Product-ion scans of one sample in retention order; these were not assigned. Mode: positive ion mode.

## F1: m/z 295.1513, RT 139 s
Peak: 57.0031 / 429, Peak: 73.0500 / 2014, Peak: 91.0540 / 2412, Peak: 225.0110 / 10000, Peak: 227.0591 / 1414

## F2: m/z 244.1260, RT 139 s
Peak: 68.9620 / 8779, Peak: 83.1100 / 1871, Peak: 85.0471 / 1560, Peak: 97.0300 / 2646, Peak: 114.0650 / 1698, Peak: 115.1300 / 10000, Peak: 159.8970 / 2450, Peak: 161.9470 / 7329, Peak: 164.0671 / 1603, Peak: 217.9941 / 1793

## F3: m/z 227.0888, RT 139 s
Peak: 54.9260 / 10000, Peak: 57.0280 / 397, Peak: 73.0441 / 2094, Peak: 83.0751 / 5537, Peak: 95.1070 / 284, Peak: 97.0811 / 301, Peak: 109.0580 / 296, Peak: 121.1291 / 301, Peak: 122.9571 / 372, Peak: 209.0910 / 722

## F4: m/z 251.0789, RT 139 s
Peak: 57.0320 / 1155, Peak: 58.9680 / 10000, Peak: 95.0440 / 861, Peak: 98.8970 / 1654, Peak: 119.9451 / 534, Peak: 120.9880 / 356, Peak: 148.9471 / 1949, Peak: 153.0530 / 585, Peak: 176.9820 / 352, Peak: 233.1710 / 1155

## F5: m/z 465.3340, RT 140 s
Peak: 109.1021 / 3003, Peak: 134.9830 / 5762, Peak: 179.1831 / 7168, Peak: 223.2490 / 4634, Peak: 243.0311 / 2499, Peak: 337.1470 / 3730, Peak: 362.9771 / 10000, Peak: 379.2640 / 2416, Peak: 393.0210 / 3835, Peak: 433.0180 / 7871

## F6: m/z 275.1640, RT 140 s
Peak: 56.9561 / 2202, Peak: 71.1040 / 978, Peak: 83.0610 / 919, Peak: 104.9321 / 948, Peak: 107.0551 / 1725, Peak: 122.8940 / 1119, Peak: 145.1170 / 955, Peak: 199.1650 / 1047, Peak: 257.0380 / 2048, Peak: 275.1680 / 10000

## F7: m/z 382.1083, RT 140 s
Peak: 58.9310 / 2104, Peak: 87.0220 / 2067, Peak: 163.9570 / 1713, Peak: 213.0760 / 3384, Peak: 220.0680 / 1552, Peak: 240.9480 / 10000, Peak: 258.8770 / 2932, Peak: 264.2220 / 1538, Peak: 321.8250 / 1415, Peak: 365.3161 / 1587

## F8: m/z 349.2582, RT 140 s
Peak: 56.9020 / 3418, Peak: 58.9580 / 606, Peak: 99.0550 / 798, Peak: 119.0310 / 806, Peak: 120.9501 / 742, Peak: 147.0960 / 10000, Peak: 148.9700 / 1936, Peak: 228.9411 / 3000, Peak: 271.0040 / 654, Peak: 330.9330 / 1021

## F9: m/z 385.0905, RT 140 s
Peak: 73.0580 / 2089, Peak: 149.0360 / 3262, Peak: 221.1140 / 2458, Peak: 223.0290 / 2991, Peak: 224.9990 / 9028, Peak: 226.1100 / 2515, Peak: 227.0201 / 10000, Peak: 239.0110 / 2153, Peak: 241.0570 / 6318, Peak: 300.9751 / 3689

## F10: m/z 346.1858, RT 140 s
Peak: 98.9870 / 8569, Peak: 107.9370 / 10000, Peak: 129.0161 / 3265, Peak: 156.8150 / 2787, Peak: 222.9610 / 3350, Peak: 232.9610 / 2502, Peak: 257.0960 / 2585, Peak: 299.9411 / 5792, Peak: 311.0450 / 3043, Peak: 318.1121 / 4490

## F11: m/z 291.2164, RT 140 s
Peak: 56.9320 / 1238, Peak: 58.9590 / 1339, Peak: 71.0710 / 476, Peak: 80.9441 / 587, Peak: 95.0121 / 535, Peak: 101.0630 / 10000, Peak: 120.9900 / 538, Peak: 122.9901 / 847, Peak: 149.0350 / 1282, Peak: 275.2980 / 597

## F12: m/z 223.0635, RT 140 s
Peak: 54.8960 / 10000, Peak: 57.0050 / 532, Peak: 69.0581 / 487, Peak: 78.9680 / 1414, Peak: 81.0210 / 3782, Peak: 95.1100 / 403, Peak: 105.0331 / 3340, Peak: 108.9950 / 409, Peak: 146.9691 / 683, Peak: 209.0831 / 473

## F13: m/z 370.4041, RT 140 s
Peak: 56.9710 / 640, Peak: 91.1061 / 765, Peak: 149.0361 / 5947, Peak: 149.9671 / 5151, Peak: 167.0690 / 6538, Peak: 168.0260 / 4526, Peak: 282.0050 / 1648, Peak: 299.0570 / 4192, Peak: 300.0150 / 10000, Peak: 328.0630 / 1583

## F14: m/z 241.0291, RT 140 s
Peak: 54.9970 / 2537, Peak: 56.8960 / 2833, Peak: 83.0090 / 2539, Peak: 105.0080 / 2578, Peak: 114.1490 / 2443, Peak: 157.0031 / 5371, Peak: 158.9540 / 2928, Peak: 196.9321 / 10000, Peak: 212.9950 / 4173, Peak: 223.0580 / 4352

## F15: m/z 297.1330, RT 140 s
Peak: 54.9240 / 3904, Peak: 57.0660 / 1470, Peak: 73.0220 / 1752, Peak: 81.0701 / 1815, Peak: 90.9940 / 2323, Peak: 225.0240 / 3794, Peak: 225.9790 / 1197, Peak: 226.9720 / 10000, Peak: 228.9850 / 1201, Peak: 282.9791 / 1257

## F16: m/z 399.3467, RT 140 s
Peak: 54.9380 / 2263, Peak: 71.0370 / 2328, Peak: 86.0561 / 2712, Peak: 101.0560 / 2798, Peak: 111.0161 / 4116, Peak: 199.0410 / 2886, Peak: 214.0871 / 2316, Peak: 215.0000 / 5117, Peak: 240.9251 / 3225, Peak: 259.0211 / 10000

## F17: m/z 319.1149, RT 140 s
Peak: 75.0300 / 1632, Peak: 99.0000 / 9585, Peak: 113.0610 / 1132, Peak: 113.9690 / 3210, Peak: 121.1420 / 1262, Peak: 151.0181 / 1334, Peak: 213.1581 / 1146, Peak: 224.9910 / 1896, Peak: 259.3200 / 1304, Peak: 319.1140 / 10000

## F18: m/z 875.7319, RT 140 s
Peak: 107.9530 / 759, Peak: 239.3040 / 860, Peak: 330.0890 / 1094, Peak: 445.1380 / 681, Peak: 449.3970 / 10000, Peak: 479.3790 / 673, Peak: 519.9280 / 737, Peak: 545.7130 / 1212, Peak: 784.1500 / 790, Peak: 784.6620 / 838

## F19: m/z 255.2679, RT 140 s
Peak: 57.0130 / 10000, Peak: 69.0151 / 4540, Peak: 83.0301 / 4198, Peak: 95.0291 / 4142, Peak: 97.0530 / 3840, Peak: 114.0690 / 7463, Peak: 121.0960 / 4744, Peak: 123.0690 / 3660, Peak: 141.9910 / 7500, Peak: 237.0130 / 4815

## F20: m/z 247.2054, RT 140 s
Peak: 58.9741 / 2186, Peak: 100.0650 / 2727, Peak: 115.0281 / 1686, Peak: 115.9951 / 1788, Peak: 149.0271 / 3223, Peak: 163.0950 / 1715, Peak: 173.1631 / 1868, Peak: 176.9861 / 1689, Peak: 223.9870 / 10000, Peak: 229.2130 / 1877

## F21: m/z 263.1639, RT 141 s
Peak: 92.9980 / 4671, Peak: 95.1030 / 3596, Peak: 111.0610 / 3347, Peak: 161.9260 / 3997, Peak: 174.9530 / 8776, Peak: 179.0740 / 3925, Peak: 203.0440 / 5561, Peak: 207.1321 / 6108, Peak: 219.0741 / 10000, Peak: 244.9860 / 8594

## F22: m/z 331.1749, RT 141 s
Peak: 73.0210 / 1311, Peak: 80.9900 / 611, Peak: 83.0750 / 615, Peak: 91.0260 / 536, Peak: 98.9960 / 10000, Peak: 108.1141 / 2216, Peak: 117.0580 / 1138, Peak: 149.1000 / 462, Peak: 215.0001 / 503, Peak: 313.2200 / 510

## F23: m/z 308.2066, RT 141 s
Peak: 56.9831 / 6655, Peak: 58.9940 / 10000, Peak: 86.8880 / 1278, Peak: 101.0831 / 7830, Peak: 114.9641 / 1810, Peak: 120.9730 / 1984, Peak: 128.9970 / 1824, Peak: 173.0240 / 1215, Peak: 248.9150 / 1510, Peak: 290.0600 / 1430

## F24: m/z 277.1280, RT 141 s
Peak: 57.0561 / 4673, Peak: 157.0210 / 4478, Peak: 159.0580 / 3794, Peak: 161.0700 / 2355, Peak: 171.1730 / 1824, Peak: 179.0950 / 1873, Peak: 202.9760 / 1610, Peak: 217.2021 / 2520, Peak: 235.1331 / 7358, Peak: 277.1290 / 10000

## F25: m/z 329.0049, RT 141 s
Peak: 56.9590 / 1436, Peak: 91.0190 / 10000, Peak: 99.0701 / 3411, Peak: 147.0621 / 1292, Peak: 149.0371 / 3438, Peak: 223.0461 / 3164, Peak: 226.9470 / 2174, Peak: 241.0290 / 2720, Peak: 277.1801 / 966, Peak: 312.1000 / 1138

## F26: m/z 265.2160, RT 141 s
Peak: 56.9910 / 10000, Peak: 58.8890 / 4684, Peak: 69.0150 / 4140, Peak: 95.0100 / 4153, Peak: 109.0590 / 6488, Peak: 111.1081 / 4060, Peak: 126.9470 / 4109, Peak: 149.0380 / 9330, Peak: 205.1430 / 4316, Peak: 247.1610 / 4800

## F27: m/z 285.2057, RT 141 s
Peak: 54.9090 / 3704, Peak: 57.0201 / 5832, Peak: 85.0850 / 3066, Peak: 88.0620 / 6719, Peak: 99.0181 / 9710, Peak: 142.0320 / 7553, Peak: 143.0421 / 9590, Peak: 144.0310 / 10000, Peak: 159.8440 / 5702, Peak: 268.9361 / 9533

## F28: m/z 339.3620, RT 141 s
Peak: 57.0031 / 10000, Peak: 69.0140 / 5595, Peak: 71.0250 / 3876, Peak: 85.0160 / 3850, Peak: 95.1071 / 4511, Peak: 111.1100 / 3451, Peak: 125.0900 / 2805, Peak: 293.1800 / 2852, Peak: 320.9500 / 4863, Peak: 321.3570 / 3576

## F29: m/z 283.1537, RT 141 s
Peak: 54.9730 / 1129, Peak: 88.0350 / 3811, Peak: 142.0961 / 10000

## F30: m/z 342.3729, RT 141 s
Peak: 54.9370 / 1401, Peak: 56.9780 / 2382, Peak: 72.9850 / 1324, Peak: 73.9500 / 974, Peak: 87.0261 / 849, Peak: 91.0570 / 1882, Peak: 92.1200 / 950, Peak: 99.1070 / 10000, Peak: 100.0740 / 5259, Peak: 142.1200 / 1493

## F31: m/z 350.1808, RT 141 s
Peak: 98.9610 / 10000, Peak: 120.0760 / 2166, Peak: 133.0680 / 3777, Peak: 142.0220 / 2203, Peak: 143.1520 / 2815, Peak: 147.0520 / 8125, Peak: 148.0701 / 6860, Peak: 171.0481 / 5117, Peak: 205.1141 / 3738, Peak: 209.2200 / 3105

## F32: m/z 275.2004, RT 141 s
Peak: 44.9231 / 6905, Peak: 71.0050 / 7351, Peak: 85.0710 / 6827, Peak: 109.1040 / 9091, Peak: 118.9070 / 8753, Peak: 120.9950 / 6468, Peak: 123.1340 / 9299, Peak: 147.0060 / 8649, Peak: 216.9240 / 7160, Peak: 257.0660 / 10000

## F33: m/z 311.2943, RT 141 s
Peak: 56.9560 / 569, Peak: 68.9150 / 656, Peak: 73.0400 / 2101, Peak: 83.0950 / 508, Peak: 90.9670 / 1661, Peak: 207.0391 / 399, Peak: 221.0430 / 8354, Peak: 225.0450 / 4141, Peak: 226.9900 / 989, Peak: 239.0591 / 10000

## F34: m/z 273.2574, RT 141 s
Peak: 57.0000 / 3513, Peak: 68.9850 / 2999, Peak: 135.1370 / 3094, Peak: 142.9860 / 3394, Peak: 163.1340 / 3451, Peak: 175.1340 / 5074, Peak: 197.0350 / 4721, Peak: 214.9970 / 4532, Peak: 217.2270 / 2925, Peak: 255.0980 / 10000

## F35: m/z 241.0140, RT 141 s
Peak: 54.9980 / 3668, Peak: 56.9061 / 4389, Peak: 68.9620 / 2834, Peak: 111.0530 / 3028, Peak: 156.9860 / 2828, Peak: 158.8851 / 2668, Peak: 185.1260 / 2948, Peak: 197.0211 / 10000, Peak: 213.0760 / 4107, Peak: 223.0150 / 4790

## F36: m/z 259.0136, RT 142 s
Peak: 54.9590 / 6882, Peak: 95.0740 / 3684, Peak: 100.9861 / 7209, Peak: 111.0951 / 7753, Peak: 129.0300 / 10000, Peak: 158.8580 / 9167, Peak: 166.8750 / 5106, Peak: 212.9191 / 7690, Peak: 214.8580 / 5659, Peak: 241.1510 / 5361

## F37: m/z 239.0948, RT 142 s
Peak: 57.0630 / 1509, Peak: 73.0240 / 3357, Peak: 89.0180 / 1591, Peak: 91.0290 / 5083, Peak: 92.0181 / 2690, Peak: 95.0960 / 2026, Peak: 125.0290 / 1404, Peak: 158.0950 / 1240, Peak: 212.0921 / 2365, Peak: 222.0930 / 10000

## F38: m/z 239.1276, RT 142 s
Peak: 57.0070 / 1827, Peak: 73.0461 / 2840, Peak: 89.0431 / 1738, Peak: 91.0030 / 5178, Peak: 95.0831 / 1473, Peak: 105.0810 / 2114, Peak: 119.0451 / 1007, Peak: 123.0930 / 2413, Peak: 133.0690 / 791, Peak: 221.0880 / 10000

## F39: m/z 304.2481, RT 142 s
Peak: 54.9580 / 580, Peak: 69.0260 / 3318, Peak: 70.9710 / 534, Peak: 83.0280 / 465, Peak: 99.0380 / 1278, Peak: 111.0770 / 10000, Peak: 113.1030 / 2180, Peak: 187.0371 / 413, Peak: 215.1210 / 1295, Peak: 286.2500 / 962

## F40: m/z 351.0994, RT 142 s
Peak: 58.9970 / 2081, Peak: 100.9900 / 10000, Peak: 108.9921 / 1494, Peak: 121.0021 / 1730, Peak: 161.1130 / 1515, Peak: 171.0791 / 1591, Peak: 227.9650 / 4296, Peak: 230.9601 / 1929, Peak: 306.8390 / 1368, Peak: 333.3620 / 1456

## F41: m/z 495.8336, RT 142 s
Peak: 227.0801 / 1716, Peak: 323.1810 / 1249, Peak: 331.8521 / 1577, Peak: 338.8090 / 1449, Peak: 360.7681 / 1317, Peak: 362.7970 / 1219, Peak: 367.7410 / 2144, Peak: 424.6790 / 1281, Peak: 478.7230 / 10000, Peak: 488.0221 / 1787

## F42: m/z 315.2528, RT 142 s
Peak: 54.9460 / 6812, Peak: 91.0901 / 5278, Peak: 122.0331 / 4143, Peak: 138.9850 / 10000, Peak: 140.0280 / 4175, Peak: 149.9950 / 6348, Peak: 203.0880 / 4326, Peak: 204.1660 / 4626, Peak: 227.2790 / 4583, Peak: 260.0001 / 5200

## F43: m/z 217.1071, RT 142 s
Peak: 77.0601 / 1853, Peak: 95.0500 / 10000, Peak: 105.0390 / 1436, Peak: 140.9220 / 3206

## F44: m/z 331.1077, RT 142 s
Peak: 54.9070 / 649, Peak: 57.0430 / 415, Peak: 99.0210 / 10000, Peak: 108.0710 / 3506, Peak: 117.0831 / 726, Peak: 123.0770 / 442, Peak: 215.0190 / 637, Peak: 229.0100 / 6328, Peak: 237.9490 / 436, Peak: 270.9880 / 5679

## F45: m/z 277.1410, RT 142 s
Peak: 56.9680 / 2174, Peak: 133.0650 / 1392, Peak: 156.9751 / 2443, Peak: 159.0361 / 1655, Peak: 177.0780 / 999, Peak: 179.0430 / 1426, Peak: 221.1630 / 3054, Peak: 235.1410 / 10000, Peak: 259.2840 / 1279, Peak: 277.1421 / 7734

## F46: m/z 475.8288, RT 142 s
Peak: 149.0871 / 5098, Peak: 167.0170 / 4568, Peak: 221.1190 / 8232, Peak: 225.0190 / 8262, Peak: 226.9760 / 1355, Peak: 239.1300 / 10000, Peak: 281.1111 / 1290, Peak: 295.0551 / 7588, Peak: 299.0730 / 8613, Peak: 369.1390 / 8560

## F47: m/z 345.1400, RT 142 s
Peak: 107.9580 / 9692, Peak: 129.0790 / 6528, Peak: 135.0581 / 4822, Peak: 149.1671 / 7173, Peak: 181.0720 / 6201, Peak: 224.0281 / 10000, Peak: 229.0850 / 5190, Peak: 287.0020 / 7085, Peak: 289.2951 / 5015, Peak: 329.3960 / 4771

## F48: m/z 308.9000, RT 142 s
Peak: 56.8991 / 1945, Peak: 58.9380 / 10000, Peak: 90.8950 / 766, Peak: 121.0160 / 740, Peak: 122.9790 / 3022, Peak: 213.0770 / 434, Peak: 235.0571 / 495, Peak: 251.0920 / 547, Peak: 290.7260 / 680, Peak: 291.0760 / 776

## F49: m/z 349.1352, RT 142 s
Peak: 56.9920 / 1370, Peak: 99.0190 / 1489, Peak: 146.8120 / 970, Peak: 147.1280 / 10000, Peak: 148.9271 / 1398, Peak: 228.8020 / 1240, Peak: 229.1770 / 1639, Peak: 289.1550 / 813, Peak: 331.1050 / 1226, Peak: 331.9931 / 729

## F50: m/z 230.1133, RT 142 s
Peak: 54.9650 / 4251, Peak: 69.0130 / 2901, Peak: 100.0040 / 8964, Peak: 101.1230 / 9096, Peak: 108.0370 / 4964, Peak: 108.9280 / 10000, Peak: 124.0411 / 3321, Peak: 156.0591 / 4288, Peak: 201.9890 / 3677, Peak: 212.2510 / 3003

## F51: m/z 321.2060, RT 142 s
Peak: 70.9871 / 1081, Peak: 95.0931 / 1338, Peak: 98.9790 / 10000, Peak: 121.0571 / 2595, Peak: 143.0540 / 1130, Peak: 148.9780 / 1599, Peak: 191.2310 / 1764, Peak: 227.0980 / 1603, Peak: 261.1570 / 1785, Peak: 293.0851 / 1284

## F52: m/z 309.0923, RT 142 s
Peak: 58.9241 / 2187, Peak: 73.0210 / 3612, Peak: 100.9850 / 10000, Peak: 121.0250 / 3719, Peak: 122.0630 / 2029, Peak: 171.1630 / 2065, Peak: 182.0251 / 1373, Peak: 214.0921 / 1989, Peak: 249.0570 / 1274, Peak: 289.8311 / 1400

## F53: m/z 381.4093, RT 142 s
Peak: 55.0731 / 4074, Peak: 69.0890 / 7193, Peak: 80.9560 / 5337, Peak: 83.1071 / 4310, Peak: 85.0900 / 7991, Peak: 97.0121 / 4367, Peak: 148.9840 / 4453, Peak: 299.1511 / 10000, Peak: 321.3681 / 3814, Peak: 363.2100 / 3673

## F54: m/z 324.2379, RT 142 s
Peak: 58.9990 / 10000, Peak: 85.0261 / 4124, Peak: 87.0210 / 4573, Peak: 101.0351 / 8291, Peak: 113.0740 / 3100, Peak: 115.0700 / 8393, Peak: 164.0251 / 3399, Peak: 176.9140 / 2937, Peak: 208.0920 / 3512, Peak: 262.0810 / 3125

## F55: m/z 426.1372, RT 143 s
Peak: 101.1041 / 3237, Peak: 210.0150 / 811, Peak: 227.2111 / 718, Peak: 229.1020 / 10000, Peak: 270.9920 / 8516, Peak: 335.1421 / 772, Peak: 337.1250 / 782, Peak: 349.0960 / 2450, Peak: 407.7210 / 724, Peak: 408.1450 / 884

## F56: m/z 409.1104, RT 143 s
Peak: 56.9970 / 571, Peak: 101.1260 / 546, Peak: 123.1301 / 668, Peak: 211.1250 / 508, Peak: 228.9651 / 10000, Peak: 249.2190 / 587, Peak: 271.0670 / 7578, Peak: 303.1830 / 709, Peak: 322.0790 / 457, Peak: 390.9561 / 705

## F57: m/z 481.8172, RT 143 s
Peak: 80.9721 / 2636, Peak: 100.1371 / 2396, Peak: 141.8750 / 5605, Peak: 265.9301 / 2464, Peak: 389.6540 / 3614, Peak: 407.8790 / 10000, Peak: 408.2320 / 3857, Peak: 425.5000 / 4236, Peak: 425.8730 / 5226, Peak: 453.7760 / 2901

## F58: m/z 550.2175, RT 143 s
Peak: 221.0950 / 5742, Peak: 222.0780 / 8867, Peak: 222.9900 / 8799, Peak: 224.9370 / 4744, Peak: 239.0730 / 8906, Peak: 240.0050 / 9258, Peak: 240.9740 / 10000, Peak: 298.1271 / 6001, Peak: 371.1140 / 5845, Peak: 372.2220 / 5308

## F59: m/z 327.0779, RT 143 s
Peak: 73.0801 / 669, Peak: 91.0340 / 744, Peak: 98.9710 / 2998, Peak: 154.0281 / 573, Peak: 176.9660 / 525, Peak: 221.0810 / 7026, Peak: 225.0250 / 3967, Peak: 226.9560 / 853, Peak: 234.0351 / 1039, Peak: 239.0640 / 10000

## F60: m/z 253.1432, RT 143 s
Peak: 56.9540 / 6434, Peak: 98.9750 / 7879, Peak: 107.0601 / 2336, Peak: 109.0871 / 4035, Peak: 121.0151 / 2342, Peak: 123.0760 / 3446, Peak: 141.0530 / 6674, Peak: 151.0670 / 2313, Peak: 197.0490 / 10000, Peak: 235.1070 / 2222

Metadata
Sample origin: Homo sapiens
MS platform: Orbitrap Eclipse
Preparation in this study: NIST SRM 1950 plasma lipid extract, capillary nanoLC, nanoelectrospray, Orbitrap Eclipse; data-dependent MS/MS acquired in Orbitrap or linear ion trap.
Run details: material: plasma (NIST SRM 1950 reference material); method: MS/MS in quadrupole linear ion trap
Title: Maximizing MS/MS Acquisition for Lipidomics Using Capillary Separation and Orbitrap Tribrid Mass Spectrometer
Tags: lipidomics, nanoLC, tribrid instrument
